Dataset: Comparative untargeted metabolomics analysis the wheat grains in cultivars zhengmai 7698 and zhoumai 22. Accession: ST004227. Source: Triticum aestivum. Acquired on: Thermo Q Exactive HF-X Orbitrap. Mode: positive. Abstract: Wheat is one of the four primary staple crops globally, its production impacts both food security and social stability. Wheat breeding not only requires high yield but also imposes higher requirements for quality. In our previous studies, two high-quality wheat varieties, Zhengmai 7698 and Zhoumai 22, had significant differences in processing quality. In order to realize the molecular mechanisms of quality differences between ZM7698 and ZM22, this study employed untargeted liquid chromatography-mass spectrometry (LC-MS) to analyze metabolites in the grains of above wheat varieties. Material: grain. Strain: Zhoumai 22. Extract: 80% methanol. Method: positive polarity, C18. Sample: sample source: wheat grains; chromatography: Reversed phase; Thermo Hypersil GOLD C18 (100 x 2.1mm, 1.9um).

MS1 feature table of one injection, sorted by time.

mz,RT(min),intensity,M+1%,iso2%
109.0650,9.35,9.4e6,-,-
117.0700,9.35,5.4e6,-,-
509.2869,9.35,5.2e6,-,-
628.4974,9.35,4.8e6,-,-
191.1795,9.35,4.2e6,-,-
208.1776,9.35,3.8e6,-,-
135.1168,9.36,2.0e7,13,-
318.2193,9.36,1.7e7,-,-
262.2528,9.36,1.5e7,-,-
165.1638,9.36,1.5e7,-,-
407.2751,9.36,1.0e7,-,-
151.1117,9.36,9.7e6,-,-
139.1116,9.36,8.0e6,-,-
137.0960,9.36,6.0e6,-,-
718.1206,9.36,5.4e6,96,-
197.1733,9.36,4.3e6,-,-
547.4048,9.36,4.2e6,-,-
105.0702,9.37,1.6e7,-,-
181.1587,9.37,1.4e7,-,-
168.1384,9.37,1.2e7,-,-
621.2386,9.37,1.0e7,-,-
177.1638,9.37,1.0e7,-,-
491.2766,9.37,7.7e6,-,-
302.5675,9.37,6.5e6,-,-
570.5046,9.37,6.5e6,108,-
580.2920,9.37,6.4e6,-,-
654.2962,9.37,6.0e6,-,-
299.7384,9.37,2.3e7,31,-
238.2165,9.37,2.1e7,21,-
586.3092,9.37,1.6e7,33,-
165.1274,9.37,1.0e7,-,-
579.4960,9.37,9.8e6,-,-
185.1730,9.37,8.5e6,-,-
439.8684,9.37,7.9e6,-,-
303.6507,9.37,7.2e6,-,-
195.1745,9.37,6.2e6,-,-
803.0511,9.37,4.6e6,-,-
473.2666,9.37,4.3e6,-,-
348.2377,9.38,1.9e7,32,60
207.1744,9.38,1.6e7,-,-
318.2103,9.38,1.5e7,26,-
432.2034,9.38,1.3e7,-,-
459.2479,9.38,1.3e7,-,-
219.2108,9.38,1.1e7,-,-
690.5190,9.38,6.4e6,-,-
547.2347,9.38,6.4e6,-,-
533.2754,9.38,5.5e6,-,-
131.0855,9.38,4.5e6,-,-
424.8962,9.38,4.5e6,-,-
205.1954,9.38,4.3e6,-,-
770.5026,9.38,4.1e6,-,-
411.3620,9.39,1.7e7,43,-
401.2658,9.39,1.2e7,-,-
550.8910,9.39,6.4e6,-,-
689.2260,9.39,4.4e6,-,-
280.2866,9.40,2.8e7,-,-
302.1951,9.40,1.8e7,-,-
280.2977,9.40,1.7e7,-,-
280.2257,9.40,1.4e7,-,-
547.5194,9.40,1.1e7,-,-
221.6360,9.40,1.1e7,-,-
263.2577,9.40,6.8e6,-,-
300.9623,9.40,5.6e6,-,-
417.2400,9.40,4.0e6,-,-
263.2107,9.40,3.8e6,-,-
479.2146,9.41,1.6e7,27,-
520.2646,9.41,5.7e6,-,-
500.1902,9.41,4.6e6,-,-
457.2325,9.41,2.9e7,24,-
302.1430,9.41,1.3e7,-,-
371.2365,9.41,1.2e7,-,-
366.2217,9.41,4.9e6,-,-
691.0234,9.41,3.8e6,-,-
541.3346,9.42,1.2e7,-,-
501.1961,9.42,6.3e6,-,-
739.5073,9.43,2.5e7,31,-
476.3754,9.43,8.0e6,84,-
302.3365,9.43,6.5e6,-,-
761.4892,9.43,5.4e6,-,-
251.2366,9.43,3.8e6,-,-
336.7468,9.44,2.1e7,43,-
615.4978,9.44,1.3e7,60,-
433.3443,9.44,1.3e7,25,-
469.3656,9.44,1.0e7,27,-
497.2877,9.44,7.0e6,-,-
718.4930,9.44,6.3e6,68,-
463.2811,9.44,3.8e6,-,-
302.2611,9.45,2.8e7,-,-
377.2045,9.45,1.4e7,-,-
633.4701,9.45,5.4e6,-,-
1014.6053,9.45,4.3e6,-,-
280.2152,9.45,4.1e6,-,-
461.2183,9.46,1.2e7,26,-
447.3833,9.46,7.1e6,-,-
295.2245,9.46,4.3e6,-,-
383.3672,9.46,4.3e6,-,-
596.4340,9.46,3.9e6,-,-
319.1945,9.47,2.0e7,31,-
367.2840,9.47,2.0e7,21,-
317.2062,9.47,1.7e7,-,-
587.9003,9.47,1.5e7,78,-
513.8856,9.47,1.1e7,73,-
399.2486,9.47,9.8e6,20,-
793.5156,9.47,8.9e6,44,-
499.1286,9.47,8.0e6,-,-
507.2249,9.47,7.6e6,-,-
366.2688,9.47,6.0e6,58,-
349.2832,9.47,5.7e6,-,-
437.1930,9.47,5.3e6,-,-
350.3032,9.47,5.0e6,-,-
731.5432,9.47,4.6e6,-,-
469.3284,9.47,4.3e6,-,-
409.1612,9.47,4.0e6,-,-
677.4727,9.48,2.8e7,49,11
351.2207,9.48,2.7e7,16,-
655.4907,9.48,2.6e7,41,-
551.3960,9.48,2.5e7,69,-
671.4557,9.48,1.9e7,44,-
465.3332,9.48,8.0e6,-,-
393.2292,9.48,7.8e6,-,-
378.2458,9.48,7.6e6,-,-
376.8093,9.48,7.4e6,-,-
265.2526,9.48,7.0e6,-,-
691.3897,9.48,6.0e6,-,-
443.3511,9.48,5.3e6,-,-
500.1284,9.48,4.3e6,-,-
685.3759,9.48,4.3e6,-,-
369.2996,9.48,4.2e6,-,-
474.3785,9.49,2.2e7,28,-
391.1834,9.49,2.1e7,20,-
459.1706,9.49,1.9e7,30,-
393.2407,9.49,1.5e7,28,-
423.2587,9.49,1.3e7,42,-
623.4021,9.49,8.5e6,43,-
1013.6013,9.49,6.8e6,-,-
521.1409,9.49,6.1e6,-,-
529.2061,9.49,5.9e6,-,-
778.5357,9.49,5.9e6,-,-
791.4809,9.49,4.9e6,-,-
466.3365,9.49,4.1e6,-,-
273.1798,9.49,3.9e6,-,-
279.2321,9.50,2.3e7,24,-
378.3332,9.50,1.0e7,32,-
1104.7578,9.50,7.9e6,69,58
349.2055,9.50,6.7e6,-,-
587.5484,9.50,4.6e6,-,-
496.3604,9.51,1.4e7,-,-
364.2820,9.51,5.2e6,-,-
760.4860,9.52,1.2e7,-,-
377.3948,9.52,7.3e6,-,-
793.4988,9.52,4.3e6,42,-
351.2861,9.52,4.1e6,-,-
302.1449,9.52,4.0e6,-,-
322.2714,9.53,3.0e7,18,-
411.7680,9.53,5.5e6,58,-
767.5389,9.53,4.9e6,-,-
427.3159,9.53,4.0e6,-,-
480.3081,9.54,2.6e7,21,-
780.5506,9.54,1.9e7,58,-
597.4125,9.54,1.2e7,43,-
300.2898,9.54,9.9e6,-,-
524.2724,9.54,7.5e6,32,-
782.6363,9.54,6.5e6,-,-
629.4749,9.54,5.2e6,-,-
541.1208,9.54,4.4e6,46,-
768.5497,9.54,4.0e6,-,-
502.2901,9.54,2.9e7,25,-
875.5563,9.54,9.0e6,-,-
403.2824,9.54,6.8e6,-,-
809.5765,9.54,6.0e6,-,-
804.6206,9.54,4.4e6,-,-
766.5354,9.55,1.1e7,-,-
183.0629,9.55,5.8e6,-,-
804.4622,9.55,4.8e6,-,-
507.2694,9.56,1.5e7,29,-
529.2510,9.56,1.2e7,26,-
405.3339,9.56,1.2e7,-,-
612.3248,9.56,7.4e6,46,-
444.7853,9.56,7.1e6,45,-
181.0384,9.56,6.8e6,-,-
485.2636,9.56,5.1e6,-,-
280.6547,9.56,3.9e6,-,-
865.5295,9.56,3.9e6,-,-
797.5492,9.57,6.8e6,44,-
349.2725,9.57,6.0e6,-,-
419.3130,9.57,5.2e6,-,-
818.5280,9.57,4.3e6,64,108
276.6521,9.58,2.0e7,29,-
534.2956,9.58,1.9e7,25,-
496.3817,9.58,1.8e7,-,-
1299.8842,9.58,1.7e7,87,76
283.6603,9.58,1.2e7,24,-
658.4282,9.58,6.1e6,92,-
421.3284,9.58,5.8e6,-,-
1017.6882,9.58,5.0e6,-,-
1256.9202,9.58,4.8e6,-,-
564.3149,9.58,4.0e6,-,-
654.2964,9.59,2.4e7,29,-
1081.6411,9.59,1.8e7,52,18
722.2837,9.59,1.7e7,31,-
